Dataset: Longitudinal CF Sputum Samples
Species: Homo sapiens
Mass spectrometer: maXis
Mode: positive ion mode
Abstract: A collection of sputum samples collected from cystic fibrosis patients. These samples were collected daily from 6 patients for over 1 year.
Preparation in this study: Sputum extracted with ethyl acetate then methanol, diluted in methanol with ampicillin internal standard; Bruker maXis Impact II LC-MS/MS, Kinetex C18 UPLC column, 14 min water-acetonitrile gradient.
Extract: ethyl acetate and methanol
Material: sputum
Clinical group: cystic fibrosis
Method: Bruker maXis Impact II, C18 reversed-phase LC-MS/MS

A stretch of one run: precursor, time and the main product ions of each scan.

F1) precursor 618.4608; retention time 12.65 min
115.0846:10|123.0385:14|143.0910:10|165.0856:8|169.0881:8|176.0664:9|181.0822:8|193.0789:12|197.1142:9|208.1283:8|223.0903:9|255.1287:17|301.0770:11|313.1612:9|335.1492:8|560.5029:100|561.5053:46|562.5107:18

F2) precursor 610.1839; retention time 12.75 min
150.0458:12|163.0723:13|167.0537:29|221.0831:22|225.0367:10|239.0946:34|251.1259:11|266.9993:15|281.0533:13|285.0099:31|286.0065:24|299.0643:45|300.0574:10|344.9740:15|355.0699:100|356.0761:26|357.0670:18|419.0015:14

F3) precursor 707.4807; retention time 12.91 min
138.0604:5|195.1015:6|225.0526:6|259.0244:5|261.1678:5|281.0973:5|291.1232:6|323.1509:7|341.1674:6|349.1685:6|351.1319:6|356.1747:6|365.1530:6|409.1942:6|445.3673:5|639.4949:100|640.4955:37|641.5033:11

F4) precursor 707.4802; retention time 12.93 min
123.0472:9|164.0931:8|165.1151:7|195.0973:8|289.0966:7|293.1720:8|329.1628:9|343.1812:7|349.1584:13|387.2038:12|393.2325:10|419.3063:7|421.2062:8|639.4920:100|640.4971:57|641.4963:18|705.4514:8|707.4851:12

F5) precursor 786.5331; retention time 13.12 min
122.0964:28|123.0871:9|124.0873:100|125.0872:13|164.0853:5|179.0587:5|181.0491:6|184.0736:8|207.1166:4|224.0427:4|295.1205:5|328.1537:5|343.1264:5|349.2349:4|365.9420:5|417.2950:5|425.2545:7|663.4313:4

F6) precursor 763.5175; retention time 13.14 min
101.0722:100|102.0672:9|184.0756:22|193.1233:8|235.1330:8|237.1076:9|252.1215:10|327.1423:8|343.1713:8|354.0217:8|362.2174:8|364.2567:9|393.2090:9|520.8846:8|594.2145:9|607.3833:13|663.4467:11|761.4396:14

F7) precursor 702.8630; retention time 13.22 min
90.9856:12|158.9620:23|184.0740:10|185.0801:7|216.9247:8|218.9160:10|226.9502:100|227.9530:10|313.0658:8|362.9229:18|444.9134:10|448.9562:8|513.1672:8|580.5270:8|641.5747:7|665.4522:8|685.4333:14|700.5872:7

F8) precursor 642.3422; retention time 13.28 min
138.0553:55|168.0641:65|169.0673:11|186.0753:12|204.0846:25|264.2676:52|265.2759:10|276.0162:14|366.1393:100|367.1440:18|379.0307:14|381.0365:23|399.0427:18|420.0604:37|422.0591:41|424.0538:11|502.4955:10|520.5050:34

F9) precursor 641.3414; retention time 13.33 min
138.0553:73|168.0664:48|186.0770:19|204.0859:25|258.0039:18|264.2680:75|265.2716:22|276.0154:26|318.0258:15|366.1384:92|367.1406:23|379.0321:30|420.0579:100|421.0659:19|422.0600:26|502.4992:12|520.5081:39|521.5140:16

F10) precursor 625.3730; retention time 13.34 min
129.1006:9|138.0544:8|169.0777:8|186.0715:10|195.0885:8|264.2674:100|265.2732:15|282.2891:12|329.2544:8|348.1001:8|353.2418:8|355.2091:9|389.8496:8|399.7234:9|444.9862:11|553.1130:8|616.3725:16|622.0203:26

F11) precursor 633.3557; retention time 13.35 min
138.0530:16|168.0652:10|186.0803:4|204.0849:5|261.0282:5|264.2699:9|279.0341:9|366.1347:24|380.2470:7|441.7746:5|450.7745:6|492.3117:5|520.5059:9|542.3003:11|543.2996:7|552.3329:5|561.8246:5|633.3544:100

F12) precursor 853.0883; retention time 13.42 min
86.0949:13|136.0768:52|242.1501:24|249.1587:33|250.1618:19|277.1535:40|278.1585:20|348.1882:13|385.2078:14|405.2183:18|419.2309:24|518.2851:20|596.3297:16|631.3787:18|808.0046:100|808.0907:13|808.9825:14|850.0390:50

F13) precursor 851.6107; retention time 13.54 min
251.1622:6|446.2594:8|518.3231:6|577.9461:6|616.2907:6|617.4602:6|671.1042:8|689.5781:6|771.5389:8|795.3512:8|807.9970:100|808.9990:24|830.5501:6|830.6920:6|831.0027:7|839.7805:8|847.8944:10|850.0528:34

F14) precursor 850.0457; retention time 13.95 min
452.9283:3|471.9952:2|500.8962:4|510.7961:3|513.8186:2|531.9565:3|537.8046:2|620.2132:3|676.0364:3|703.9368:3|707.7733:3|726.0172:2|808.0003:100|808.3517:3|808.9980:12|810.0026:3|811.2867:2|850.0538:15
